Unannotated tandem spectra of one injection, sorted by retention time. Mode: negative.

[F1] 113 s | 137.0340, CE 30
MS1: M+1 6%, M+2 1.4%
**over 40%** 93.0442
**10 to 40%** 137.0341
**up to 10%** 71.0815

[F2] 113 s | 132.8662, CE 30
**over 40%** 132.8661
**up to 10%** 71.0123 115.0020

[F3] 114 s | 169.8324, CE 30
**over 40%** 134.8637
**10 to 40%** 132.8662 169.8325

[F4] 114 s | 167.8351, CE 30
**over 40%** 132.8661
**10 to 40%** 167.8351
**up to 10%** 69.3818 100.8069

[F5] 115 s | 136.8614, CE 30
**over 40%** 93.0441 136.8611

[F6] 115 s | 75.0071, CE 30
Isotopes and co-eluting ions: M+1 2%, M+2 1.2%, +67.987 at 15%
**over 40%** 75.0071
**up to 10%** 63.7180

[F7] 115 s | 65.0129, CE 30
**over 40%** 65.0129
**up to 10%** 57.6595 60.3987 62.9285

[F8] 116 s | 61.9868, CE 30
**over 40%** 61.9867

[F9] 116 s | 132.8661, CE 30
**over 40%** 132.8661
**up to 10%** 132.8425 132.8911 132.8944

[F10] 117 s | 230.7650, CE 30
**over 40%** 132.8661
**10 to 40%** 230.7654
**up to 10%** 119.9818 151.0579

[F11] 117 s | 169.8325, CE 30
**over 40%** 134.8636
**10 to 40%** 132.8661 169.8325
**up to 10%** 134.8389

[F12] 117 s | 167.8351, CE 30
**over 40%** 132.8661
**10 to 40%** 167.8351
**up to 10%** 132.8419

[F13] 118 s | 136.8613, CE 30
**over 40%** 136.8610
**up to 10%** 93.0439

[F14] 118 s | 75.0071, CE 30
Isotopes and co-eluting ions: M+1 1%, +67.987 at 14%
**over 40%** 75.0071
**up to 10%** 52.0904 63.4587 64.1226

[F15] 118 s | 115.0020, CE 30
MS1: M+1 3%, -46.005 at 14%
**over 40%** 74.5115

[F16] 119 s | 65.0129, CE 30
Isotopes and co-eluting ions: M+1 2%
**over 40%** 65.0129
**up to 10%** 64.0049 64.9442

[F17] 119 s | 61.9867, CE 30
**over 40%** 61.9867

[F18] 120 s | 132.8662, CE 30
**over 40%** 132.8661
**up to 10%** 52.0656 71.0120 71.0221 115.0017

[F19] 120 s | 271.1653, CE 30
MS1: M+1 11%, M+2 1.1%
**over 40%** 53.0229 67.0305 109.9076 239.9514

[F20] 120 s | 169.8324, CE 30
**over 40%** 134.8637
**10 to 40%** 132.8662 169.8326

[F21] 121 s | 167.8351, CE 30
**over 40%** 132.8661
**10 to 40%** 167.8351

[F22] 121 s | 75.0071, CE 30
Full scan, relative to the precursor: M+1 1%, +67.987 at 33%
**over 40%** 75.0071
**up to 10%** 63.1769 70.1659

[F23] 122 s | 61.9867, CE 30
**over 40%** 61.9867

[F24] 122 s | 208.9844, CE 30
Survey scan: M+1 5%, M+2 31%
**over 40%** 64.3767 68.2205 70.4298

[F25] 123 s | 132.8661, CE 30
**over 40%** 132.8661
**up to 10%** 71.0122 115.0020 128.9370

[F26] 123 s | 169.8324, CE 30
**over 40%** 134.8636
**10 to 40%** 132.8661 169.8325

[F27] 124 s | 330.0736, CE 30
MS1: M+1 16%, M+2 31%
**over 40%** 200.0224
**10 to 40%** 63.8826 94.9979 114.9760

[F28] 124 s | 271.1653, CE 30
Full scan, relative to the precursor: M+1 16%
**over 40%** 81.0924 181.0240 186.9286 196.8212

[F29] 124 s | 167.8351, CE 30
**over 40%** 132.8661
**10 to 40%** 167.8350

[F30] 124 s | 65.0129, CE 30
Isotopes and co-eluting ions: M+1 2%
**over 40%** 65.0129
**up to 10%** 64.0051 64.9445

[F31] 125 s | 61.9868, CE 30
**over 40%** 61.9867

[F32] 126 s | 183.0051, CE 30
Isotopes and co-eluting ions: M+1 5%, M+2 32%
**over 40%** 91.9349 112.9836 139.0380
**10 to 40%** 139.1099

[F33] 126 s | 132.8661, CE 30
**over 40%** 132.8661
**up to 10%** 64.0388 115.0018

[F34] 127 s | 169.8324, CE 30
**over 40%** 134.8636
**10 to 40%** 132.8662 169.8324

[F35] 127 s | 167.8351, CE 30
**over 40%** 132.8661
**10 to 40%** 167.8352

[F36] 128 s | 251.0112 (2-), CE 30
**over 40%** 79.9557 211.0326 251.0109
**10 to 40%** 61.9868 203.5212
**up to 10%** 52.9279 54.3681 63.5979 102.2856 125.5139 162.4889 201.6503 206.6373 211.5337 342.1081 422.0673

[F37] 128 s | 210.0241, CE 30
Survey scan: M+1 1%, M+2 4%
**over 40%** 61.9867
**10 to 40%** 153.6448
**up to 10%** 121.1423 125.7481 183.6231

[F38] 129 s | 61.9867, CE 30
**over 40%** 61.9867

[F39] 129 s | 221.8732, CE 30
**over 40%** 61.9867 159.8852
**up to 10%** 53.9909 202.2010 221.8743

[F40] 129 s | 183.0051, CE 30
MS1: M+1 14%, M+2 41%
**over 40%** 55.0876 61.7922 61.9867 86.1410 93.5964 112.9835 155.0561 170.2628

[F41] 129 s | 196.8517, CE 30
**over 40%** 134.8636
**up to 10%** 61.9868 161.8828 196.8527

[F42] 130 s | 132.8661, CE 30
**over 40%** 132.8661
**up to 10%** 71.0120 115.0017

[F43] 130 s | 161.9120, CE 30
**over 40%** 61.9867 115.9190
**10 to 40%** 161.9119
**up to 10%** 117.9278 140.1627

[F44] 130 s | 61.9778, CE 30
**over 40%** 61.9867

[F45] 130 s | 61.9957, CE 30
**over 40%** 61.9867

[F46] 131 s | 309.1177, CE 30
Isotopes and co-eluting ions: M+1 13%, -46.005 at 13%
**over 40%** 101.0593
**10 to 40%** 84.7764 118.2857 120.1847 140.3049 159.4901

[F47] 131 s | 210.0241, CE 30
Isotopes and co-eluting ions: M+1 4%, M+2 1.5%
**over 40%** 61.9867
**up to 10%** 76.7148 89.2242 113.1332 113.9709 116.3045 123.4791 159.7302 198.6791 200.4620

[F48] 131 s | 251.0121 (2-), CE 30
**over 40%** 61.9867 79.9557
**10 to 40%** 188.9025 211.0326 251.0113
**up to 10%** 63.9913 80.9637 123.2411 142.9096 203.5217 211.0536 282.0915 342.1114 421.0576 422.0667

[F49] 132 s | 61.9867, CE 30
**over 40%** 61.9867

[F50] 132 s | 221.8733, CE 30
**over 40%** 61.9867 159.8851
**up to 10%** 221.8727

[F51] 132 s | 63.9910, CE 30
**over 40%** 63.9910

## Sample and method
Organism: Homo sapiens
Instrument: Thermo Q Exactive Plus Orbitrap
Study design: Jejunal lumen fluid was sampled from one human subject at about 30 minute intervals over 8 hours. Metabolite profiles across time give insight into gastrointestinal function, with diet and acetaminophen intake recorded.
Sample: method: HILIC, negative mode; material: jejunum lumen supernatant; time: time point 5; factor: Time point 5
Project: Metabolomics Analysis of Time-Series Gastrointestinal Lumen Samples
